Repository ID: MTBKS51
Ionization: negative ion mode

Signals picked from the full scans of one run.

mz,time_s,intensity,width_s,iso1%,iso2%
158.891,4,4.1e0,2,-,-
190.924,5,1.9e1,4,-,-
173.869,5,1.1e1,7,-,-
160.891,5,8.1e0,4,-,-
150.918,6,6.1e0,5,-,-
118.937,6,3.0e0,7,-,-
122.894,6,2.0e0,7,-,-
159.889,7,1.6e1,8,-,-
307.850,7,7.2e0,5,-,-
144.952,7,4.1e0,3,-,-
162.976,8,1.7e1,6,-,-
210.951,8,7.1e0,5,-,-
217.859,10,1.0e1,4,-,-
104.929,10,2.0e0,9,-,-
144.899,10,2.0e0,4,-,-
195.900,11,3.0e0,5,-,-
115.917,11,6.1e0,2,-,-
134.862,11,5.1e0,4,-,-
469.777,11,4.1e0,5,-,-
100.932,13,5.1e0,6,-,-
104.929,13,2.0e0,9,-,-
158.892,14,5.3e0,3,-,-
116.924,14,1.2e1,10,-,-
190.927,15,1.7e1,3,-,-
178.977,15,1.2e1,4,-,-
150.908,15,5.1e0,4,-,-
206.972,16,2.5e1,7,-,-
103.947,16,2.0e0,6,-,-
138.013,16,2.0e0,5,-,-
173.870,16,1.2e1,3,-,-
171.881,16,3.0e0,4,-,-
174.875,17,9.6e0,4,-,-
162.985,17,1.7e1,7,-,-
178.887,17,2.0e0,4,-,-
162.891,18,9.1e0,7,-,-
116.928,18,1.4e1,9,-,-
178.969,18,1.2e1,5,-,-
263.858,18,6.1e0,5,-,-
190.921,19,1.4e1,4,-,-
180.970,19,6.1e0,4,-,-
194.912,19,5.1e0,4,-,-
100.954,19,3.0e0,5,-,-
118.990,20,1.0e1,5,-,-
140.899,21,3.0e0,3,-,-
134.986,23,1.4e1,23,-,-
512.731,23,2.0e0,5,-,-
102.947,24,2.8e1,20,-,-
101.939,24,6.4e0,5,-,-
151.923,24,3.5e0,4,-,-
150.914,24,5.1e0,5,-,-
205.914,24,4.1e0,2,-,-
469.765,25,6.1e0,4,-,-
178.975,25,1.0e1,9,-,-
217.859,25,8.1e0,6,-,-
343.803,26,2.0e0,4,-,-
206.970,26,2.2e1,5,-,-
132.862,26,3.0e0,4,-,-
183.012,27,1.7e1,6,-,-
263.861,27,8.1e0,7,-,-
118.995,28,1.2e1,5,-,-
180.891,28,8.1e0,4,-,-
263.882,28,6.1e0,6,-,-
160.879,29,4.1e0,4,-,-
118.989,29,1.4e1,7,-,-
218.866,29,5.1e0,4,-,-
146.933,30,1.8e1,5,-,-
116.927,30,1.7e1,14,-,-
152.903,31,8.1e0,3,-,-
210.950,31,8.1e0,4,-,-
103.921,31,1.2e1,7,-,-
156.896,31,5.1e0,8,-,-
173.868,32,1.3e1,10,-,-
134.862,32,4.1e0,5,-,-
174.874,33,8.1e0,2,-,-
174.951,33,4.1e0,4,-,-
322.822,33,2.0e0,5,-,-
164.887,34,3.0e0,8,-,-
178.977,35,1.4e1,7,-,-
159.891,35,9.9e0,6,-,-
500.716,35,2.0e0,6,-,-
162.979,35,1.6e1,3,-,-
160.892,35,5.6e0,3,-,-
210.939,35,5.1e0,3,-,-
104.928,35,3.0e0,5,-,-
146.940,36,1.8e1,5,-,-
183.015,38,1.7e1,6,-,-
105.939,38,2.0e0,4,-,-
103.917,38,1.4e1,7,-,-
118.991,38,1.1e1,4,-,-
190.923,39,1.9e1,15,-,-
146.933,39,1.5e1,4,-,-
437.804,39,2.0e0,5,-,-
162.885,40,5.1e0,4,-,-
183.012,42,1.5e1,4,-,-
646.849,43,3.5e1,2,-,-
649.746,43,3.7e0,4,-,-
162.984,45,2.0e1,4,-,-
518.131,54,5.1e0,3,-,-
153.998,54,2.2e1,4,-,-
839.875,54,9.1e0,4,-,-
874.845,55,1.0e1,4,-,-
149.912,55,2.2e1,3,-,-
165.906,56,2.8e1,6,-,-
617.953,56,1.9e1,4,-,-
207.046,57,2.7e1,4,-,-
211.896,57,2.5e1,4,-,-
837.103,57,2.4e1,3,-,-
763.063,58,3.3e1,2,-,-
281.088,58,2.4e1,3,-,-
224.802,58,3.4e1,3,-,-
129.016,58,2.9e1,5,-,-
590.950,58,2.1e1,5,-,-
651.038,59,3.4e1,3,-,-
226.799,59,3.0e1,5,-,-
112.986,59,3.0e1,4,-,-
710.919,59,2.5e1,3,-,-
549.054,60,2.5e1,4,-,-
224.806,61,3.4e1,3,-,-
617.955,61,2.8e1,7,-,-
700.973,61,2.6e1,4,-,-
189.000,61,2.9e1,4,-,-
384.774,61,1.2e1,7,-,-
383.762,61,1.1e1,4,-,-
431.979,62,7.1e0,6,-,-
117.018,62,1.2e1,3,-,-
145.011,63,1.4e1,7,-,-
132.866,63,1.0e1,3,-,-
173.009,64,2.3e1,6,-,-
135.027,64,1.1e1,4,-,-
288.799,64,9.1e0,6,-,-
116.929,64,1.2e1,6,-,-
284.899,64,1.1e1,5,-,-
247.838,65,2.6e1,6,-,-
504.146,65,1.1e1,2,-,-
295.892,66,8.9e0,4,-,-
168.981,66,1.0e1,4,-,-
173.004,67,2.1e1,9,-,-
504.170,67,6.1e0,4,-,-
160.877,67,4.1e0,6,-,-
170.965,67,6.1e0,5,-,-
209.885,67,5.1e0,5,-,-
152.896,68,2.5e1,12,-,-
716.891,68,7.1e0,7,-,-
425.021,68,1.6e1,4,-,-
117.018,69,8.0e0,3,-,-
156.894,70,7.1e0,8,-,-
112.986,70,2.0e1,5,-,-
145.012,70,9.9e0,4,-,-
176.022,70,8.1e0,4,-,-
337.070,71,1.7e1,5,-,-
606.069,71,1.2e1,6,-,-
216.985,71,5.1e0,5,-,-
323.893,71,2.6e1,7,-,-
162.891,71,1.0e1,7,-,-
461.821,71,6.1e0,5,-,-
183.010,72,1.9e1,8,-,-
111.006,72,1.5e1,4,-,-
166.884,72,3.0e0,4,-,-
401.943,72,1.8e1,3,-,-
135.027,72,7.8e0,4,-,-
440.024,73,5.1e0,6,-,-
146.044,73,4.1e0,4,-,-
133.013,73,1.7e1,4,-,-
163.065,74,1.0e1,6,-,-
168.889,74,6.8e0,8,-,-
103.918,74,9.2e0,4,-,-
557.947,75,2.0e1,4,-,-
535.029,75,1.2e1,3,-,-
781.212,75,1.1e1,4,-,-
247.839,76,1.6e1,3,-,-
847.033,76,9.1e0,2,-,-
186.857,77,6.1e0,4,-,-
161.891,77,5.1e0,4,-,-
643.159,78,3.3e1,4,-,-
116.926,78,1.5e1,10,-,-
438.014,80,2.3e1,4,-,-
112.979,80,8.1e0,4,-,-
156.896,80,8.1e0,4,-,-
540.044,81,9.1e0,4,-,-
438.029,81,1.3e1,4,-,-
103.922,81,7.1e0,6,-,-
230.949,82,1.6e1,3,-,-
341.103,83,2.9e1,7,-,-
331.030,83,4.1e0,3,-,-
247.843,84,5.1e0,4,-,-
102.944,85,9.8e0,8,-,-
592.858,85,6.1e0,4,-,-
388.034,86,1.3e1,3,-,-
171.039,86,6.1e0,6,-,-
145.062,86,8.7e0,5,-,-
171.076,87,8.1e0,4,-,-
432.967,87,8.1e0,4,-,-
664.061,87,2.1e1,4,-,-
129.040,87,9.1e0,3,-,-
804.002,87,7.1e0,4,-,-
354.055,88,3.0e1,9,-,-
704.012,88,2.5e1,4,-,-
698.052,88,1.5e1,3,-,-
135.050,88,1.5e1,7,-,-
255.073,88,2.2e1,4,-,-
